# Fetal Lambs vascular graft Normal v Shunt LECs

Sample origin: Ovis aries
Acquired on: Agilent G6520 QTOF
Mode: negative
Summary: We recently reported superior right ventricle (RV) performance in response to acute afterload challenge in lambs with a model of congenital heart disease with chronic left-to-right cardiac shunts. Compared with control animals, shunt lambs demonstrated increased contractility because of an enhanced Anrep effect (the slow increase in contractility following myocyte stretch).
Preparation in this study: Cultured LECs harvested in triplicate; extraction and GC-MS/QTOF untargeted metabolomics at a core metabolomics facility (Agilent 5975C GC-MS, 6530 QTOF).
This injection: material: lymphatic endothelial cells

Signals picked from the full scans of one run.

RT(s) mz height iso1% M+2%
255 440.851 9.1e2 - -
255 317.081 8.1e2 - -
256 365.266 1.6e3 - -
256 208.070 1.5e3 - -
256 295.231 1.4e3 - -
256 406.867 9.4e2 - -
257 445.190 1.3e3 - -
257 235.184 9.7e2 - -
257 352.849 9.3e2 - -
258 280.987 1.4e3 - -
258 278.946 1.2e3 - -
258 220.925 9.9e2 - -
258 172.829 9.4e2 - -
258 286.272 9.3e2 - -
258 381.241 8.6e2 - -
258 457.234 8.4e2 - -
258 350.850 8.3e2 - -
259 202.029 1.3e3 - -
259 402.974 8.8e2 - -
259 432.903 8.6e2 - -
259 241.972 8.5e2 - -
260 222.025 1.0e3 - -
260 486.942 9.1e2 - -
261 396.216 9.8e2 - -
261 412.839 9.6e2 - -
262 129.092 1.3e3 - -
262 361.010 1.2e3 - -
262 156.953 8.2e2 - -
263 235.180 1.5e3 - -
263 278.943 1.3e3 - -
264 339.207 1.6e3 - -
264 286.976 1.1e3 - -
264 161.001 1.0e3 - -
264 297.156 9.4e2 - -
264 330.985 8.8e2 - -
265 218.924 1.3e3 - -
265 180.998 1.0e3 - -
265 448.887 8.0e2 - -
266 285.100 1.5e3 - -
266 344.973 9.9e2 - -
266 226.952 8.0e2 - -
267 201.111 1.3e3 - -
267 807.990 1.2e3 - -
267 434.878 1.1e3 - -
268 436.860 1.3e3 - -
268 341.108 8.6e2 - -
269 855.979 1.0e3 - -
270 194.887 1.5e3 - -
270 243.969 1.4e3 - -
270 323.011 1.3e3 - -
271 182.964 1.6e3 - -
271 295.227 1.6e3 - -
271 544.960 1.0e3 - -
271 1161.972 8.2e2 - -
271 208.935 8.1e2 - -
272 1008.026 1.4e3 - -
272 204.910 8.6e2 - -
273 256.380 1.1e3 - -
273 278.947 1.1e3 - -
273 1176.232 9.6e2 - -
273 173.960 9.0e2 - -
273 299.201 9.0e2 - -
273 158.917 8.8e2 - -
274 445.200 1.2e3 - -
274 337.234 1.2e3 - -
274 186.967 9.9e2 - -
274 352.222 8.4e2 - -
274 498.883 8.4e2 - -
274 365.022 8.3e2 - -
275 445.190 1.3e3 - -
275 460.914 8.6e2 - -
275 363.007 8.0e2 - -
276 304.984 1.6e3 - -
276 194.936 1.5e3 - -
276 436.864 1.2e3 - -
277 152.038 1.1e3 - -
277 434.873 1.0e3 - -
277 160.916 8.7e2 - -
277 352.228 8.2e2 - -
278 218.927 1.3e3 - -
278 242.219 1.3e3 - -
278 280.985 1.2e3 - -
278 422.850 1.0e3 - -
279 412.844 1.2e3 - -
279 339.204 1.2e3 - -
279 253.217 1.2e3 - -
279 249.149 9.1e2 - -
279 484.936 8.3e2 - -
280 299.197 1.4e3 - -
280 286.973 9.9e2 - -
281 230.988 1.4e3 - -
281 323.008 1.3e3 - -
281 245.038 1.0e3 - -
281 176.989 8.3e2 - -
282 165.000 1.3e3 - -
282 152.036 9.8e2 - -
283 177.039 1.2e3 - -
283 271.084 8.8e2 - -
284 243.966 1.3e3 - -
284 239.128 8.6e2 - -
284 470.895 8.4e2 - -
285 434.879 9.0e2 - -
285 402.976 8.7e2 - -
285 418.885 8.3e2 - -
286 406.863 1.0e3 - -
286 220.923 9.6e2 - -
286 194.990 9.1e2 - -
287 323.005 1.2e3 - -
287 315.228 1.1e3 - -
287 249.976 1.1e3 - -
287 297.151 8.3e2 - -
288 241.971 9.0e2 - -
289 218.924 1.1e3 - -
290 192.886 1.3e3 - -
290 544.966 1.1e3 - -
290 438.858 1.1e3 - -
290 420.867 8.2e2 - -
291 236.004 9.7e2 - -
291 380.969 8.2e2 - -
292 319.231 1.3e3 - -
292 269.240 1.1e3 - -
292 160.915 1.0e3 - -
292 470.882 9.1e2 - -
292 727.994 8.2e2 - -
292 250.017 8.0e2 - -
293 134.875 9.5e2 - -
294 188.940 1.2e3 - -
294 186.967 1.0e3 - -
294 397.211 9.3e2 - -
294 404.981 8.1e2 - -
295 194.938 1.6e3 - -
295 780.028 1.0e3 - -
295 409.205 9.3e2 - -
295 223.023 8.5e2 - -
296 243.970 1.5e3 - -
296 235.180 9.6e2 - -
297 276.945 1.1e3 - -
297 844.946 8.6e2 - -
297 263.994 8.0e2 - -
298 341.107 9.1e2 - -
298 794.949 8.5e2 - -
299 482.941 8.4e2 - -
300 208.071 1.4e3 - -
300 202.030 1.2e3 - -
300 172.831 9.0e2 - -
300 365.016 8.9e2 - -
300 330.984 8.1e2 - -
300 402.980 8.0e2 - -
301 253.020 8.8e2 - -
302 445.187 1.2e3 - -
302 165.001 1.1e3 - -
302 170.832 1.1e3 - -
302 171.101 9.7e2 - -
303 434.885 9.2e2 - -
303 396.842 8.4e2 - -
303 397.221 8.1e2 - -
304 122.967 1.5e3 - -
305 180.996 1.4e3 - -
305 269.243 1.3e3 - -
305 330.979 9.6e2 - -
306 424.839 1.4e3 - -
306 241.972 8.9e2 - -
306 463.205 8.8e2 - -
307 135.970 1.7e3 - -
307 182.964 1.3e3 - -
307 969.002 1.2e3 - -
307 396.216 8.9e2 - -
308 130.992 1.4e3 - -
308 158.919 1.1e3 - -
308 196.875 9.3e2 - -
308 855.980 9.3e2 - -
309 319.229 1.2e3 - -
309 218.924 1.0e3 - -
309 395.193 9.5e2 - -
309 317.081 8.2e2 - -
309 176.986 8.1e2 - -
309 222.028 8.0e2 - -
310 202.987 1.5e3 - -
311 235.180 1.2e3 - -
311 330.979 9.5e2 - -
312 422.847 1.0e3 - -
312 446.888 8.7e2 - -
313 339.200 1.2e3 - -
313 293.187 1.1e3 - -
313 436.865 1.1e3 - -
313 341.108 9.8e2 - -
313 185.154 9.3e2 - -
314 249.152 9.4e2 - -
315 196.880 9.1e2 - -
315 414.819 8.0e2 - -
316 323.011 1.5e3 - -
316 208.068 1.5e3 - -
316 305.224 1.5e3 - -
316 1040.038 1.2e3 - -
317 395.189 9.4e2 - -
318 434.876 9.9e2 - -
318 222.024 8.9e2 - -
318 351.228 8.5e2 - -
318 468.892 8.3e2 - -
319 196.873 1.1e3 - -
